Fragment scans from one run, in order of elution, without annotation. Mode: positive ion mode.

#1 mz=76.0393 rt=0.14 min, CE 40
m/z,Height
54.462,0.48
58.065,1.00
61.098,0.47
62.903,0.57

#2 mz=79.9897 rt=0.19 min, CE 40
m/z,Height
50.613,0.98
54.357,1.00

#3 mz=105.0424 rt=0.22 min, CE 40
m/z,Height
58.324,0.49
64.016,1.00
64.176,0.48
72.393,0.50
82.337,0.68

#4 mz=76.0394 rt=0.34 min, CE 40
m/z,Height
58.065,1.00

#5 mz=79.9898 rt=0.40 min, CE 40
m/z,Height
55.837,1.00
65.575,0.92

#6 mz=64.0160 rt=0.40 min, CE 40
m/z,Height
50.824,1.00
56.907,0.88
57.710,0.92
57.901,0.85

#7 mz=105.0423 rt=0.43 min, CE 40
m/z,Height
54.548,0.44
64.016,1.00
75.062,0.46
94.529,0.55

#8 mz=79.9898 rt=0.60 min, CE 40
m/z,Height
50.086,0.79
58.756,0.75
62.074,0.86
63.046,1.00
65.188,0.82
69.298,0.93
70.477,0.93
74.881,0.81
75.464,0.87
76.730,0.84

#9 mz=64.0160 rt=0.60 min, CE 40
m/z,Height
52.395,1.00
53.374,0.91
55.246,0.88

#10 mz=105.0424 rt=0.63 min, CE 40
m/z,Height
53.542,0.36
55.474,0.42
64.016,1.00

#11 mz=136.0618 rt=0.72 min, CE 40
m/z,Height
83.972,0.02
136.062,1.00

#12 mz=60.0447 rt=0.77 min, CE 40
m/z,Height
59.878,1.00

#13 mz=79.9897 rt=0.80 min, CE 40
m/z,Height
54.745,1.00
68.956,0.99

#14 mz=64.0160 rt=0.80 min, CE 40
m/z,Height
57.279,1.00

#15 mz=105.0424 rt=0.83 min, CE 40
m/z,Height
50.416,0.45
55.989,0.41
64.016,1.00
73.215,0.42

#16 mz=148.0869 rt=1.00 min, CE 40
m/z,Height
59.553,0.32
74.914,0.36
79.016,0.39
104.236,0.45
108.044,1.00

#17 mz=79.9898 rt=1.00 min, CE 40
m/z,Height
51.048,1.00
51.322,0.95

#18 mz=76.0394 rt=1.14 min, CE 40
m/z,Height
58.065,1.00

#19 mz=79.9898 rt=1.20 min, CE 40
m/z,Height
65.179,1.00

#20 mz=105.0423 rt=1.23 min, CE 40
m/z,Height
57.204,0.41
57.379,0.48
64.016,1.00
103.273,0.55

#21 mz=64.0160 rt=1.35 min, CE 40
m/z,Height
50.312,0.72
50.636,0.71
50.784,0.78
51.990,0.72
52.062,0.82
52.325,0.75
52.695,0.76
53.502,0.83
54.003,0.73
54.014,0.76
54.106,0.77
54.970,0.72
57.107,0.78
57.941,1.00
59.566,0.81
61.733,0.80
62.063,0.75
62.356,0.76

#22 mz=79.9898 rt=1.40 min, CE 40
m/z,Height
61.444,0.97
74.100,1.00
78.466,1.00

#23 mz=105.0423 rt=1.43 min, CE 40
m/z,Height
52.699,0.28
53.626,0.30
57.627,0.33
63.493,0.30
64.016,1.00

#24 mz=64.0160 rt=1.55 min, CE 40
m/z,Height
53.762,1.00
61.844,0.99

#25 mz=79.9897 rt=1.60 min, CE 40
m/z,Height
63.989,0.97
65.487,1.00

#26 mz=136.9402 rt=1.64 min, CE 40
m/z,Height
116.112,1.00

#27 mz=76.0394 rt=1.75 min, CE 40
m/z,Height
58.065,1.00

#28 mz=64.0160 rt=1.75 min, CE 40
m/z,Height
55.767,0.77
58.240,1.00
61.918,0.82

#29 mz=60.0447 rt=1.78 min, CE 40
m/z,Height
53.945,1.00

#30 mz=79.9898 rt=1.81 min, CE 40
m/z,Height
59.825,0.87
60.484,0.84
63.741,0.88
74.695,0.79
75.107,1.00
77.422,0.80

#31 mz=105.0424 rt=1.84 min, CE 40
m/z,Height
60.936,0.42
64.016,1.00
66.296,0.42

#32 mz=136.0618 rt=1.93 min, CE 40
m/z,Height
69.992,0.03
136.062,1.00

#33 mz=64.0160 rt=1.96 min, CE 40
m/z,Height
59.186,1.00

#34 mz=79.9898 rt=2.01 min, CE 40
m/z,Height
59.558,1.00
60.311,0.91

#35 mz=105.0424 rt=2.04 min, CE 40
m/z,Height
53.745,0.29
55.509,0.29
57.435,0.37
61.312,0.35
64.016,1.00
73.817,0.35
75.303,0.35
77.183,0.36
92.029,0.36
94.518,0.37
97.003,0.34
103.256,0.36

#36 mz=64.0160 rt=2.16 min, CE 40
m/z,Height
53.169,0.84
56.156,0.84
57.688,0.80
60.388,1.00

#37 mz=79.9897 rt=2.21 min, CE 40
m/z,Height
62.967,1.00

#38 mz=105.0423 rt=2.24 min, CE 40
m/z,Height
52.535,0.42
64.016,1.00
100.324,0.61

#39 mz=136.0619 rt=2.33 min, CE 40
m/z,Height
86.981,0.03
136.062,1.00

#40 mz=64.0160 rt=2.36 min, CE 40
m/z,Height
59.960,1.00

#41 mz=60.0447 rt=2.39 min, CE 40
m/z,Height
51.733,1.00

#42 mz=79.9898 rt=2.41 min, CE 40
m/z,Height
52.491,0.92
76.099,1.00

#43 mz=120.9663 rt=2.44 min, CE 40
m/z,Height
54.586,0.88
60.313,0.86
66.394,0.78
85.780,0.85
117.608,1.00

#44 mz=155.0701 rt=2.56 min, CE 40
m/z,Height
55.055,0.38
59.061,1.00
83.086,0.47
86.096,0.25
114.067,0.29
127.075,0.92

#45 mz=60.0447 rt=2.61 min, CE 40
m/z,Height
54.140,1.00
56.715,0.98

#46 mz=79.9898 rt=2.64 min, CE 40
m/z,Height
59.104,0.89
60.929,0.96
62.096,0.88
66.993,0.92
74.801,1.00

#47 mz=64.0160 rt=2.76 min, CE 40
m/z,Height
50.784,0.80
61.111,0.99
61.321,1.00

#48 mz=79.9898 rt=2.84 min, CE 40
m/z,Height
64.677,0.90
66.886,0.67
76.069,1.00

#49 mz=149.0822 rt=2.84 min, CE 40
m/z,Height
108.044,0.22
121.028,0.25
149.082,1.00

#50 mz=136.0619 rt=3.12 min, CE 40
m/z,Height
118.993,0.03
136.062,1.00

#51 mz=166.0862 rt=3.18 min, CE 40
m/z,Height
65.092,0.77
79.762,0.87
147.051,1.00

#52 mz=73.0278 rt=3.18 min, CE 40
m/z,Height
54.324,0.85
56.050,1.00
56.865,0.71
59.876,0.79

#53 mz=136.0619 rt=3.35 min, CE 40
m/z,Height
91.054,0.04
136.062,1.00

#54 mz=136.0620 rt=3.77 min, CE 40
m/z,Height
55.369,0.08
63.607,0.08
68.900,0.09
73.631,0.09
76.628,0.10
85.675,0.09
86.729,0.08
111.467,0.09
127.017,0.10
136.062,1.00

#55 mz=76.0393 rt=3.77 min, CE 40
m/z,Height
71.566,1.00

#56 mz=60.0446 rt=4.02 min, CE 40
m/z,Height
56.296,1.00

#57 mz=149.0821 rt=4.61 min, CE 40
m/z,Height
105.942,0.08
107.967,0.18
108.044,0.28
149.082,1.00

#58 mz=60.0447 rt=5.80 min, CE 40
m/z,Height
51.731,1.00
53.082,0.98

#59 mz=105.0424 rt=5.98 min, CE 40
m/z,Height
64.016,1.00
78.971,0.31
92.107,0.38
93.102,0.31

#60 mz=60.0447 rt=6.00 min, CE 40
m/z,Height
52.311,1.00
53.277,1.00

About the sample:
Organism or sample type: Mus musculus
Acquired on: Thermo Q Exactive Plus Orbitrap
Run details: material: bone marrow-derived macrophages; treatment: IL-4; dose: 20 ng/mL; genotype: wild type; time: 16 hours; chromatography: HILIC; XBridge Amide (100 x 4.6mm, 3.5um)
Title: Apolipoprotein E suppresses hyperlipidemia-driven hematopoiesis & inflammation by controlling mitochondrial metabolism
